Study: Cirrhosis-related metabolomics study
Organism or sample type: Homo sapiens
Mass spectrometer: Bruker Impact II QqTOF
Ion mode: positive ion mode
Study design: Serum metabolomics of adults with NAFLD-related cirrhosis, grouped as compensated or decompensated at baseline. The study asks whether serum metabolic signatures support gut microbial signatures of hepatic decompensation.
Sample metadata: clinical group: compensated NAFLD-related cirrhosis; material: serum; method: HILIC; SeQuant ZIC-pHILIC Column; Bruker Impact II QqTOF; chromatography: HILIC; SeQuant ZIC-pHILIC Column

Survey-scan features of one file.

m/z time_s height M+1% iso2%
357.248 804 5.0e2 - -
333.127 805 7.4e2 - -
162.112 808 5.8e2 - -
171.093 812 1.2e3 - -
200.040 812 1.1e3 - -
130.049 812 3.8e2 - -
73.065 813 4.8e2 - -
179.127 815 7.4e2 - -
333.128 817 6.8e2 - -
179.060 817 5.0e2 - -
228.195 819 5.2e2 - -
140.068 819 3.9e2 - -
315.232 820 4.9e2 - -
102.128 820 4.7e2 - -
116.070 821 4.9e2 - -
428.279 822 4.0e2 - -
247.208 822 3.9e2 - -
162.113 825 3.5e2 - -
311.146 828 6.1e2 - -
171.094 829 7.3e2 - -
131.118 831 4.3e2 - -
102.128 831 5.0e2 - -
130.108 834 4.5e2 - -
86.096 835 4.4e2 - -
228.194 838 3.8e2 - -
116.070 839 4.4e2 - -
311.203 841 5.0e2 - -
175.027 842 5.3e2 - -
125.070 845 8.2e2 - -
130.108 848 5.9e2 - -
86.096 849 6.1e2 - -
119.089 851 3.8e2 - -
116.070 855 6.5e2 - -
86.096 855 5.3e2 - -
224.113 857 1.1e3 - -
125.070 858 5.8e2 - -
175.027 859 6.9e2 - -
132.101 859 6.8e2 - -
264.216 860 5.7e2 - -
102.128 860 5.1e2 - -
